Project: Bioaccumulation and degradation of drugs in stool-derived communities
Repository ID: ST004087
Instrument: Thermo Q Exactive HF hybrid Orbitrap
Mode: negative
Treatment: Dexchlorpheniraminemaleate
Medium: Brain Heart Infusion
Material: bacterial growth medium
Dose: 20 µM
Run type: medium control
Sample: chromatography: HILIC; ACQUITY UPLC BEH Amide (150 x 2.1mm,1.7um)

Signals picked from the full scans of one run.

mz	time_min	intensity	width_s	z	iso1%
111.025	0.85	2.2e5	4	-	-
410.210	0.85	2.0e5	4	-	-
335.126	0.85	1.5e5	5	-	-
293.055	0.85	1.5e5	5	-	-
175.002	0.85	1.5e5	6	-	-
304.048	0.85	1.5e5	7	-	-
321.018	0.85	1.4e5	7	-	-
487.144	0.85	1.4e5	3	-	-
72.775	0.85	1.4e5	3	-	-
144.943	0.85	1.3e5	3	-	-
115.039	0.86	1.3e6	5	-	-
342.203	0.86	1.2e6	5	1	17
231.077	0.86	9.5e5	6	1	17
257.067	0.86	4.4e5	8	-	-
186.077	0.86	4.1e5	9	-	-
425.173	0.86	4.1e5	3	-	-
200.056	0.86	3.7e5	5	-	-
303.099	0.86	3.3e5	5	-	-
182.028	0.86	3.3e5	10	-	-
325.141	0.86	3.0e5	13	-	-
75.008	0.86	2.9e5	6	-	-
256.950	0.86	2.7e5	4	-	-
247.109	0.86	2.4e5	5	-	-
111.012	0.86	2.2e5	4	-	-
173.926	0.86	2.1e5	4	-	-
432.145	0.86	2.1e5	3	-	-
290.107	0.86	1.8e5	8	-	-
297.109	0.86	1.7e5	7	-	-
456.195	0.86	1.6e5	2	-	-
265.096	0.86	1.4e5	4	-	-
114.019	0.86	8.6e5	4	-	-
217.065	0.86	2.3e5	5	-	-
246.044	0.86	1.6e5	4	-	-
446.291	0.86	1.5e5	3	-	-
160.935	0.86	1.4e5	4	-	-
332.059	0.87	6.5e5	6	-	-
215.067	0.87	3.3e5	3	-	-
304.079	0.87	2.6e5	6	-	-
334.056	0.87	2.4e5	5	-	-
129.019	0.88	4.3e5	5	-	-
262.097	0.88	3.5e5	6	-	-
143.045	0.88	2.4e5	5	-	-
237.088	0.88	2.3e5	4	-	-
264.094	0.88	1.6e5	4	-	-
286.177	0.88	1.5e5	5	-	-
601.159	0.88	1.4e5	5	-	-
325.120	0.88	1.0e6	6	1	19
272.125	0.88	8.3e5	5	1	11
134.046	0.88	7.6e5	6	-	-
296.082	0.88	3.7e5	6	-	-
127.039	0.88	3.4e5	5	-	-
173.062	0.88	3.2e5	5	-	-
288.109	0.88	3.2e5	8	-	-
343.112	0.88	1.5e5	3	-	-
188.933	0.88	1.3e5	3	-	-
241.083	0.89	1.2e6	5	-	-
260.104	0.89	1.0e6	7	-	-
318.110	0.89	7.3e5	5	-	-
341.044	0.89	5.5e5	4	1	19
253.083	0.89	4.4e5	5	-	-
243.081	0.89	2.8e5	3	-	-
199.072	0.89	2.7e5	5	-	-
272.104	0.90	8.5e5	6	1	21
355.076	0.90	3.2e5	4	-	-
469.250	0.90	2.5e5	4	-	-
133.031	0.90	1.6e5	2	-	-
169.061	0.91	1.0e6	5	-	-
483.211	0.91	7.1e5	4	1	24
538.209	0.91	6.6e5	4	1	31
194.996	0.91	6.0e5	7	-	-
171.946	0.91	3.5e5	3	-	-
204.087	0.91	2.8e5	3	-	-
567.247	0.91	2.6e5	4	-	-
248.077	0.91	2.1e5	6	-	-
325.044	0.91	1.9e5	4	-	-
169.014	0.91	1.6e5	3	-	-
165.989	0.91	1.5e5	5	-	-
468.247	0.92	1.0e6	5	-	-
143.034	0.92	7.7e5	4	-	-
182.045	0.92	5.8e5	8	-	-
140.035	0.92	4.3e5	9	-	-
80.964	0.92	3.5e5	3	-	-
301.083	0.92	2.9e5	5	-	-
79.956	0.92	2.8e5	4	-	-
279.057	0.92	2.7e5	5	-	-
226.995	0.92	2.6e5	9	-	-
261.107	0.92	1.9e5	4	-	-
194.988	0.92	1.9e5	14	-	-
271.039	0.92	1.9e5	3	-	-
596.330	0.92	1.6e5	3	-	-
242.086	0.92	1.6e5	5	-	-
426.244	0.92	1.5e5	5	-	-
138.986	0.92	1.4e5	3	-	-
117.928	0.92	1.3e5	6	-	-
68.995	0.93	1.5e6	31	-	-
198.077	0.93	1.4e6	5	1	10
186.040	0.93	1.1e6	6	-	-
505.230	0.93	8.4e5	5	-	-
482.262	0.93	8.1e5	4	-	-
190.076	0.93	7.5e5	3	-	-
